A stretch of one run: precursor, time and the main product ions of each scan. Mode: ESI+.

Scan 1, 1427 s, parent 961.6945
strong (>30%): 961.695

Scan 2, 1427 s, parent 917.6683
strong (>30%): 917.669

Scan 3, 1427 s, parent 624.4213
strong (>30%): 624.420
weak (<5%): 623.534

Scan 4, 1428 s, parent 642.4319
strong (>30%): 642.432
medium (5-30%): 575.465
weak (<5%): 90.977 576.467 639.932

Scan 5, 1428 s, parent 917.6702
strong (>30%): 917.669

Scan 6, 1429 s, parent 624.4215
strong (>30%): 624.421
weak (<5%): 70.065 115.087

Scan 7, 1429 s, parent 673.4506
strong (>30%): 673.450
weak (<5%): 226.953 227.201 309.279 642.431

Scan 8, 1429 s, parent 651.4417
strong (>30%): 651.437
weak (<5%): 227.201 309.279 649.445

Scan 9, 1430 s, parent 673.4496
strong (>30%): 673.450
weak (<5%): 226.952 227.201 265.963 309.279

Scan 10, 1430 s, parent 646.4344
strong (>30%): 646.434
weak (<5%): 227.200 307.264 309.279

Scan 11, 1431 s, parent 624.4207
strong (>30%): 624.422
weak (<5%): 70.065 115.086 351.302

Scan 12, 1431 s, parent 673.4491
strong (>30%): 673.450
weak (<5%): 227.201 228.204 309.279 310.282

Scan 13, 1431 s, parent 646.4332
strong (>30%): 646.434
weak (<5%): 307.263

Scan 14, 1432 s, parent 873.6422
strong (>30%): 873.642

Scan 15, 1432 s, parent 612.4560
strong (>30%): 612.457
medium (5-30%): 356.216
weak (<5%): 357.219

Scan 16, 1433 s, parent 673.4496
strong (>30%): 673.449
weak (<5%): 227.201 228.204 309.279 310.283

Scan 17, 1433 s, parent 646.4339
strong (>30%): 646.434
weak (<5%): 612.420

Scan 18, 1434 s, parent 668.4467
strong (>30%): 668.447
weak (<5%): 85.997 129.987 227.201 307.263 309.280 561.448 665.949

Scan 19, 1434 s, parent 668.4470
strong (>30%): 668.447
weak (<5%): 85.998 129.987 227.201 307.264 309.279 561.449 634.434 634.937 665.949

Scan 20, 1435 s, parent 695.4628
strong (>30%): 695.463
weak (<5%): 227.201 309.281 561.449

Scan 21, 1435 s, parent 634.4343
strong (>30%): 634.433
medium (5-30%): 226.951
weak (<5%): 90.977 362.926

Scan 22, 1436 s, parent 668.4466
strong (>30%): 668.446
weak (<5%): 85.998 129.987 227.200 307.264 308.266 309.277 634.434 634.937

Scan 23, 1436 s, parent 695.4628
strong (>30%): 695.462
weak (<5%): 227.201 309.279 561.450 693.475

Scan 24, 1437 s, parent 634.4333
strong (>30%): 634.434
medium (5-30%): 90.977 226.952
weak (<5%): 362.927 632.922

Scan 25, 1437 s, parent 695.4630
strong (>30%): 695.463
weak (<5%): 227.200 228.203 309.280 310.282

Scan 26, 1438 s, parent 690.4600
strong (>30%): 690.461
medium (5-30%): 227.201 309.279
weak (<5%): 307.264 641.337 656.447 656.950 687.962

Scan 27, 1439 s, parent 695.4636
strong (>30%): 695.463
weak (<5%): 227.201 228.205 309.280 693.473

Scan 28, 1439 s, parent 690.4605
strong (>30%): 690.460
medium (5-30%): 227.201
weak (<5%): 307.263 309.280 656.446 656.948 657.451 687.962

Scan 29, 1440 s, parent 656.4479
strong (>30%): 656.447
weak (<5%): 654.934

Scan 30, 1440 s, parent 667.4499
strong (>30%): 331.222 599.463
medium (5-30%): 62.982 332.226 600.465
weak (<5%): 601.472 664.947 665.450

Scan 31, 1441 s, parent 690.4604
strong (>30%): 690.460
weak (<5%): 227.201 307.264 309.279 641.341 642.342 656.447 656.949 657.447

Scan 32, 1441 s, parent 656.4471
strong (>30%): 656.447
medium (5-30%): 654.433
weak (<5%): 654.932

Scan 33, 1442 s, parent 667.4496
strong (>30%): 331.222 599.462
medium (5-30%): 62.981 332.226 600.466 601.476 665.452

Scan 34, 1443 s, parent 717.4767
strong (>30%): 717.475
weak (<5%): 227.202 663.565 715.600

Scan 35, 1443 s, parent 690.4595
strong (>30%): 690.460
medium (5-30%): 641.342
weak (<5%): 642.345 643.339

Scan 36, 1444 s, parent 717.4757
strong (>30%): 717.476
weak (<5%): 227.201 309.278

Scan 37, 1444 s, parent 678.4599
strong (>30%): 678.461
weak (<5%): 70.065 115.087 676.443 676.942

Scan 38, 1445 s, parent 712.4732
strong (>30%): 712.473
medium (5-30%): 227.201
weak (<5%): 96.081 307.264 309.279 575.463 576.467 653.546 678.462 678.966 709.975

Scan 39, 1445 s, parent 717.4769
strong (>30%): 717.477
weak (<5%): 227.201 309.279

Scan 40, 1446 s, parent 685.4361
strong (>30%): 685.435
weak (<5%): 331.223 549.448

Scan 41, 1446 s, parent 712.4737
strong (>30%): 712.473
weak (<5%): 96.081 227.200 307.263 309.280 310.283 575.465 576.470 653.547 678.458 678.960

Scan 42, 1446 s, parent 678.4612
strong (>30%): 678.460
medium (5-30%): 327.078
weak (<5%): 70.065 115.087 383.141 607.394 663.456 676.444 676.947

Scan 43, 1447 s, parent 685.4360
strong (>30%): 685.435
weak (<5%): 129.988 331.223 549.449

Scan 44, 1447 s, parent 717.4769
strong (>30%): 717.477
weak (<5%): 227.201 309.280 310.283

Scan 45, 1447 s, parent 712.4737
strong (>30%): 712.474
weak (<5%): 96.080 227.201 307.264 309.280 575.466 576.468 653.546 678.461 678.963

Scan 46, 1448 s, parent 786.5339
strong (>30%): 122.097 124.087
medium (5-30%): 123.099 125.090 327.078 383.141 551.328 607.391 608.394 663.453 664.456
weak (<5%): 251.047 328.081 495.265 552.331 717.475 717.979

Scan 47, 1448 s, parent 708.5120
strong (>30%): 327.079 551.329 607.390 663.454 664.457
medium (5-30%): 251.047 307.263 328.082 383.141 384.143 495.267 552.331 575.463 608.395 653.548 665.463

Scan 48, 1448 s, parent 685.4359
strong (>30%): 685.436

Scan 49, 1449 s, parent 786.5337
strong (>30%): 122.096 124.087
medium (5-30%): 123.099 125.090 327.078 328.082 383.141 551.329 607.390 663.453 664.457
weak (<5%): 251.047 495.267 552.331 608.393

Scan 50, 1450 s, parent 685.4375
strong (>30%): 685.437

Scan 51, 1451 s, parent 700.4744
strong (>30%): 700.475
weak (<5%): 698.458 698.955

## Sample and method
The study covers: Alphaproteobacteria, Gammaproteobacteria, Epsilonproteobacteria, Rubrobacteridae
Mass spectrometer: maXis
Sample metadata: extract: acetone extract of biomass; method: C18 reversed phase, positive ESI, maXis QToF; material: bacterial cells
Dataset: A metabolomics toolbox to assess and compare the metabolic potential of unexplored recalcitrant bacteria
